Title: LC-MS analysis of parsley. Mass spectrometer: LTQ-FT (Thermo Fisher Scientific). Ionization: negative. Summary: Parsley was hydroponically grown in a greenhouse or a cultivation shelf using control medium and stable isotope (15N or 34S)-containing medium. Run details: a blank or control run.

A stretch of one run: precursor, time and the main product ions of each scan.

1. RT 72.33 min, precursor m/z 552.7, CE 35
Product m/z,I
203.9,309
221.9,653
456.2,999
457.4,115
462.3,98
464.3,107
484.5,101
498.0,117
506.4,173
508.2,85
514.3,280
515.8,329
516.6,547
534.3,184

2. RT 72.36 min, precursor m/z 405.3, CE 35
Product m/z,I
293.1,77
311.1,385
311.9,51
329.4,92
343.4,372
361.3,632
363.5,37
372.0,25
379.5,20
389.2,999

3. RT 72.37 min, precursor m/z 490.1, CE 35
Product m/z,I
317.5,28
445.5,199
446.4,79
448.1,20
453.1,27
454.2,499
455.2,302
456.3,999
457.3,21
473.2,48
474.1,42

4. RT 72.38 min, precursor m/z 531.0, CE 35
Product m/z,I
201.9,145
281.2,347
283.0,147
381.1,310
383.5,159
462.1,251
466.5,217
484.4,313
485.9,599
492.0,205
494.3,999
495.4,699
512.4,240
514.3,175

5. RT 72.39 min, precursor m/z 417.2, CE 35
Product m/z,I
233.3,110
279.5,91
291.2,106
317.3,147
353.4,946
355.9,205
371.1,999
373.2,324
389.0,153
397.1,182
399.2,454
400.7,106
402.2,131
417.4,93

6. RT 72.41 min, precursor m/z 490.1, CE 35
Product m/z,I
443.1,31
444.3,59
452.3,45
454.2,999
455.6,27
471.5,42
472.3,21

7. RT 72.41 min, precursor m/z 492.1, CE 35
Product m/z,I
375.3,24
407.0,22
445.5,204
446.5,59
448.1,24
454.2,438
455.3,261
456.3,999
473.1,46
474.1,74

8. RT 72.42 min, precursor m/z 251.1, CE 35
Product m/z,I
149.0,49
169.1,41
192.8,84
195.3,38
205.1,34
207.0,556
208.2,35
209.2,66
211.0,20
222.0,68
223.1,280
233.1,78
235.0,33
251.1,999

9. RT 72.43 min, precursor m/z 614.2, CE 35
Product m/z,I
401.2,858
412.5,615
483.7,273
513.2,262
527.4,327
542.1,403
556.3,458
567.3,610
568.4,546
586.2,287
595.9,329
596.7,999
597.9,771
611.3,878

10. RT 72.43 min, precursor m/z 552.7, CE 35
Product m/z,I
166.8,61
203.9,118
221.0,69
221.9,662
286.3,55
456.3,999
457.3,181
482.0,67
498.2,54
505.1,98
515.9,296
517.3,160
533.9,188
535.3,62

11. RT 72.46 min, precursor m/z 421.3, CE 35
Product m/z,I
247.2,62
321.1,128
325.3,245
328.1,70
339.3,347
341.3,242
343.6,55
357.4,999
358.3,77
375.0,685
375.8,125
384.8,69
403.3,422
407.1,58

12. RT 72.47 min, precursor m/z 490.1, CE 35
Product m/z,I
426.1,21
444.0,38
452.3,25
454.2,999

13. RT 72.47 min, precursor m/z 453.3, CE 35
Product m/z,I
200.9,92
368.8,23
407.4,999
409.2,27
410.1,23
415.3,27
435.2,135
439.5,48

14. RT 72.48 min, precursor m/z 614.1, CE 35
Product m/z,I
356.8,263
418.4,513
525.6,177
542.1,621
545.9,269
546.5,584
551.4,599
559.7,355
575.8,346
577.7,293
578.3,200
595.7,836
596.4,436
613.8,999

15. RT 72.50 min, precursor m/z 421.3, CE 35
Product m/z,I
185.1,93
241.1,61
255.2,58
285.4,59
291.3,86
323.4,110
325.3,405
339.3,602
341.3,60
352.9,103
357.4,999
375.0,581
403.2,307
415.1,67

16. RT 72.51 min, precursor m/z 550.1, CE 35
Product m/z,I
201.8,63
219.9,407
239.4,36
314.1,42
454.3,999
456.9,48
503.1,44
504.3,40
506.1,36
506.8,38
513.7,94
514.4,332
517.9,52
532.4,87

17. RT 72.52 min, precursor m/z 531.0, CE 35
Product m/z,I
169.0,172
218.9,143
281.0,104
343.1,87
381.2,999
434.3,274
435.2,211
459.3,100
484.5,183
487.3,89
494.2,552
495.1,81
512.0,279
513.5,134

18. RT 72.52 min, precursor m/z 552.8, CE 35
Product m/z,I
203.9,176
219.9,107
221.9,853
223.0,142
454.3,126
456.2,999
457.3,163
490.1,68
506.0,337
507.0,85
514.3,272
516.3,302
534.2,230
535.4,75

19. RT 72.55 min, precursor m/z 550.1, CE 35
Product m/z,I
201.9,236
219.9,658
232.0,52
422.1,49
454.2,999
460.2,51
476.5,33
504.0,48
512.3,102
514.3,446
531.9,97
532.7,72
535.1,50
541.4,48

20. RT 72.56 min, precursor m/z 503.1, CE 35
Product m/z,I
251.2,665
403.0,196
411.3,163
413.3,353
434.9,191
456.8,999
457.6,223
459.1,439
460.2,211
464.2,155
467.3,376
483.2,192
484.4,182
485.3,173

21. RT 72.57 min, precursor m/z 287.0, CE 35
Product m/z,I
241.1,22
243.3,41
251.1,999
268.7,29
269.3,109

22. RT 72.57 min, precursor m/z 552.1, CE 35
Product m/z,I
203.9,159
221.8,666
435.7,73
456.2,999
484.1,65
489.5,57
508.2,111
514.3,217
515.7,207
516.3,371
517.2,74
532.0,58
533.7,252
534.4,152

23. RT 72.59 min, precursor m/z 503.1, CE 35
Product m/z,I
251.1,999
377.5,252
386.6,45
413.7,101
414.4,178
456.6,620
457.4,887
459.0,175
466.2,55
467.0,90
468.2,251
475.2,57
483.6,141
485.4,224

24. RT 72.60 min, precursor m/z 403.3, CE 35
Product m/z,I
259.1,52
275.2,49
289.3,35
291.1,34
307.1,67
321.4,30
335.7,35
339.4,787
357.2,999
367.2,52
375.2,37
381.7,61
382.8,42
385.1,456

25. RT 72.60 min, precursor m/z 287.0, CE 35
Product m/z,I
243.1,26
251.1,999
269.2,105

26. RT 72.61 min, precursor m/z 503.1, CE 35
Product m/z,I
242.1,48
251.3,138
252.1,299
360.3,49
363.2,38
403.1,37
412.5,43
428.5,37
458.1,215
466.1,91
468.2,999
477.5,59
485.4,42
486.1,136

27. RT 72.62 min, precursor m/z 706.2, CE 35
Product m/z,I
200.9,33
454.2,999
455.4,229
659.9,29
670.4,340
688.3,28

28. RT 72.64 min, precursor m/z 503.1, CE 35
Product m/z,I
251.1,225
252.1,234
305.0,30
435.5,59
440.4,34
457.4,122
458.2,31
460.2,162
461.0,30
463.5,26
464.8,31
468.2,999
485.6,43
486.8,168

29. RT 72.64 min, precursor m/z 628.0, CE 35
Product m/z,I
251.3,25
377.0,999

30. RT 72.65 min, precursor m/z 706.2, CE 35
Product m/z,I
454.2,999
455.3,337
595.5,45
642.2,27
660.1,30
669.8,21
670.4,285
688.1,41

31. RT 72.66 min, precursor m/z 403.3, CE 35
Product m/z,I
243.1,23
255.6,25
329.0,31
334.9,25
339.2,766
357.1,999
359.4,99
368.1,30
384.9,80
385.7,162
397.3,107
399.2,21

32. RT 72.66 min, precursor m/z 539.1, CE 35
Product m/z,I
180.0,348
267.1,385
317.4,218
431.2,271
453.3,262
454.1,249
455.2,328
471.4,365
492.8,999
495.2,190
501.4,474
502.8,269
515.9,172
521.1,876

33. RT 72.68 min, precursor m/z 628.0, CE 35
Product m/z,I
251.1,24
375.2,24
377.0,999

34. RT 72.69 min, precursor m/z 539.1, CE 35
Product m/z,I
287.1,544
341.8,698
351.3,238
365.2,562
397.4,313
413.3,499
417.6,321
459.0,323
464.7,281
470.8,565
500.7,313
503.5,332
512.4,254
521.2,999

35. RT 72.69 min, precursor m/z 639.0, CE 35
Product m/z,I
387.1,26
531.2,999
593.0,70
594.0,49

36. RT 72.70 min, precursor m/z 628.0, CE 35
Product m/z,I
377.0,285
378.1,316
379.1,999

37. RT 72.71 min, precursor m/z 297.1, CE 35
Product m/z,I
113.0,32
156.3,58
168.4,42
182.9,42
184.0,124
200.8,28
235.4,67
251.0,115
253.2,539
254.9,32
261.9,427
279.3,999
281.1,220
291.2,55

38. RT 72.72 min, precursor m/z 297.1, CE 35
Product m/z,I
145.1,113
183.0,83
195.1,191
217.2,220
229.1,72
239.2,129
251.2,291
253.3,814
259.9,70
261.9,727
279.3,999
280.1,122
281.1,333
282.4,87

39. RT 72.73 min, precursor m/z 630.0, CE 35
Product m/z,I
377.1,281
378.1,375
379.0,999

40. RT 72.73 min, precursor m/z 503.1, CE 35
Product m/z,I
251.1,646
252.2,881
253.1,241
345.2,229
376.2,172
399.2,128
413.6,173
458.3,310
459.4,762
461.0,181
464.7,131
468.3,691
469.2,999
487.3,879

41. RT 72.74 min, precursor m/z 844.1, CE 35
Product m/z,I
593.1,999

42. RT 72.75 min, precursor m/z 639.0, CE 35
Product m/z,I
331.0,32
343.2,49
386.9,110
531.1,999
592.3,20
593.4,56
594.4,64

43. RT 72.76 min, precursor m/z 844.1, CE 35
Product m/z,I
593.1,999

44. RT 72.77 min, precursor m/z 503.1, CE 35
Product m/z,I
251.2,999
252.1,981
253.1,505
370.3,143
415.0,149
437.1,227
442.6,96
459.1,279
461.3,170
466.6,188
468.5,489
469.4,556
486.9,267
495.7,182

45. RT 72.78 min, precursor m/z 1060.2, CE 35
Product m/z,I
809.2,999

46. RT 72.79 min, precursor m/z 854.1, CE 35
Product m/z,I
557.3,36
558.2,384
559.2,297
602.6,117
603.3,713
808.3,84
809.3,999
810.4,38

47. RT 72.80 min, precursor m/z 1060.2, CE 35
Product m/z,I
808.6,73
809.3,999

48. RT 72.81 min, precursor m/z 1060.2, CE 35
Product m/z,I
809.3,999
810.3,548

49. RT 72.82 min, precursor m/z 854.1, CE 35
Product m/z,I
558.2,494
559.2,449
603.1,904
809.2,999
810.4,34

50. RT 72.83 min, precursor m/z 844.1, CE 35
Product m/z,I
593.2,999
594.2,280

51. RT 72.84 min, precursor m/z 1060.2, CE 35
Product m/z,I
809.3,999
810.3,647

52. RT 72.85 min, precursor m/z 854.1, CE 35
Product m/z,I
558.2,506
559.2,494
560.2,134
603.1,905
604.2,309
809.3,999
810.3,578

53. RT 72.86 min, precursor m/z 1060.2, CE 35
Product m/z,I
809.3,296
810.3,999
811.3,463

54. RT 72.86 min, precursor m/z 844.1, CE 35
Product m/z,I
593.2,565
594.2,999
595.2,934

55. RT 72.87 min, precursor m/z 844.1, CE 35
Product m/z,I
593.2,999
594.2,330

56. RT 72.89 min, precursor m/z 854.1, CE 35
Product m/z,I
558.2,498
559.2,460
560.3,150
603.1,809
604.2,289
809.3,999
810.3,522

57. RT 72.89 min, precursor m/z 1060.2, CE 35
Product m/z,I
809.3,312
810.3,999
811.3,350

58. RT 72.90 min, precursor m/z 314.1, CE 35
Product m/z,I
143.1,317
249.2,145
253.8,205
267.3,292
268.5,145
269.1,479
270.1,171
271.1,113
277.1,151
278.0,173
285.3,239
295.3,999
296.3,349
297.7,177

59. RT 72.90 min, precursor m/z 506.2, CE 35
Product m/z,I
251.1,250
252.0,77
253.1,312
254.1,211
370.1,45
400.9,46
438.1,999
443.3,76
459.5,255
460.1,64
468.2,128
470.3,248
476.8,53
487.5,50

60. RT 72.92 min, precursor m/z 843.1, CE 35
Product m/z,I
593.2,513
594.2,999
595.3,994

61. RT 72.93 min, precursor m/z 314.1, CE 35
Product m/z,I
127.9,100
185.1,73
196.7,105
197.4,249
198.2,138
226.9,252
253.4,259
268.3,314
269.3,999
277.1,124
295.3,801
296.2,523
297.4,183
298.4,203

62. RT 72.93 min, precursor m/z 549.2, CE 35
Product m/z,I
373.3,131
415.1,145
443.2,452
459.0,612
481.1,358
489.6,385
504.7,166
505.6,272
507.4,166
517.2,222
521.4,999
530.4,527
531.1,223
531.9,178

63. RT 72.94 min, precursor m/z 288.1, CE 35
Product m/z,I
252.2,999
269.3,48

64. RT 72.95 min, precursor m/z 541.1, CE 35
Product m/z,I
255.0,48
269.1,37
400.0,79
404.6,38
411.0,303
453.1,55
454.4,104
473.4,82
477.6,85
495.4,999
497.3,203
503.1,225
505.4,54
523.2,450

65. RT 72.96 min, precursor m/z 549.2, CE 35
Product m/z,I
156.9,198
296.5,107
402.9,195
464.6,294
476.9,809
481.3,267
499.3,325
503.1,238
505.2,999
517.0,186
531.5,660
546.4,763

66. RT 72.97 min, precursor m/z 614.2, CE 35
Product m/z,I
251.0,86
408.5,98
416.1,231
479.4,269
481.2,143
517.3,90
535.3,124
545.6,215
570.1,999
577.2,111
585.1,376
594.0,215
595.0,101
595.9,128

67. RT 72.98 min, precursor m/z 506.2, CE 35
Product m/z,I
250.8,147
252.0,249
253.2,199
254.2,49
351.2,47
438.1,999
446.3,50
459.3,42
460.4,73
468.1,170
470.3,222
483.7,62
488.4,84
490.3,82

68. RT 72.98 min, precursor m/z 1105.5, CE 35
Product m/z,I
574.0,154
834.7,999
893.8,264
1086.2,695

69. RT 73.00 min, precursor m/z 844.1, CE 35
Product m/z,I
593.1,999
594.2,341

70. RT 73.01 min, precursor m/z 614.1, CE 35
Product m/z,I
315.2,307
365.5,338
396.7,194
418.1,332
489.3,804
519.2,159
526.4,195
540.1,271
551.8,173
569.2,296
570.3,999
578.8,236
595.7,587
597.2,220

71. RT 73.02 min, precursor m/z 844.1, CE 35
Product m/z,I
593.2,486
594.2,999
595.2,960

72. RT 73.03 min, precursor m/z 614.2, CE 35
Product m/z,I
251.1,123
363.1,205
529.7,147
557.3,159
560.2,200
568.1,344
569.2,115
570.3,999
573.1,119
589.9,171
593.9,175
595.5,129
596.3,266
597.2,267

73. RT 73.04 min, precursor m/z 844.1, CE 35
Product m/z,I
593.2,999
594.2,328

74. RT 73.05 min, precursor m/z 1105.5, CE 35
Product m/z,I
467.3,579
853.5,999
901.8,169
993.6,122
1037.2,675

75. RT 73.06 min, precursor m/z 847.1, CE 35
Product m/z,I
593.1,52
594.1,196
595.2,999
596.2,262

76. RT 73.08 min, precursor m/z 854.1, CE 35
Product m/z,I
558.2,149
559.2,492
560.3,263
561.3,60
603.2,354
604.1,585
605.2,121
810.2,999
811.2,423

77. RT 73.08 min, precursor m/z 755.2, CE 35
Product m/z,I
251.1,423
471.1,140
505.3,206
567.9,156
605.3,283
619.1,320
697.7,405
709.4,436
718.5,431
719.3,511
731.9,999
735.0,704
737.1,699
755.0,207

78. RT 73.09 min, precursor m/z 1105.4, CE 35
Product m/z,I
697.4,696
776.0,999
994.9,484
1058.9,314

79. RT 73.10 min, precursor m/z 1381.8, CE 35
Product m/z,I
810.4,999

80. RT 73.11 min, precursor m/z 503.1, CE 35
Product m/z,I
251.1,999

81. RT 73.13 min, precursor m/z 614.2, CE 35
Product m/z,I
287.2,82
361.8,372
362.8,271
387.5,109
414.5,106
424.1,159
446.2,148
484.5,82
517.3,140
568.5,88
570.3,999
574.1,67
586.3,100
596.7,153

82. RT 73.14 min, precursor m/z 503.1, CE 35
Product m/z,I
251.1,999

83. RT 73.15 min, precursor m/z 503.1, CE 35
Product m/z,I
251.1,999

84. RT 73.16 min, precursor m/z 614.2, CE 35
Product m/z,I
251.3,169
253.0,131
363.2,142
365.4,213
450.9,157
545.2,149
554.6,169
568.2,302
569.6,275
570.3,999
571.5,128
586.3,129
591.2,226
595.8,401

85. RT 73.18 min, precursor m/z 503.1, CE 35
Product m/z,I
251.1,999
252.1,425
323.8,22
457.3,30
460.2,22
461.2,25
468.3,52
485.3,34

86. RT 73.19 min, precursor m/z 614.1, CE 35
Product m/z,I
213.0,43
325.6,47
362.0,175
479.5,85
518.6,43
527.7,45
537.1,73
564.1,60
568.3,253
569.1,203
570.3,999
586.0,102
595.2,147
596.1,92

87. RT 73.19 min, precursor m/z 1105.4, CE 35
Product m/z,I
522.7,279
573.4,967
961.0,760
1042.4,478
1058.8,479
1078.5,999
1086.3,292

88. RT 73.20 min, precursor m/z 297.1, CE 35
Product m/z,I
183.2,150
197.2,240
230.0,195
239.4,176
252.4,278
253.3,738
255.0,244
256.2,190
262.1,277
262.7,275
269.5,137
277.4,131
279.4,999
282.5,146

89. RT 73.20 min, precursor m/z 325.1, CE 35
Product m/z,I
170.0,49
183.1,349
195.1,28
197.2,156
245.1,52
257.2,132
277.3,77
281.2,260
289.5,98
297.3,64
305.3,42
307.3,999
309.4,104
325.4,48

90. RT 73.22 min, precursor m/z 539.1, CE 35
Product m/z,I
267.3,220
294.4,111
391.2,80
431.1,999
455.2,286
465.5,838
483.5,126
489.3,401
491.0,340
493.1,413
503.4,164
512.4,143
521.4,294

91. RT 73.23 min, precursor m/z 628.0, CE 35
Product m/z,I
376.5,46
377.1,999
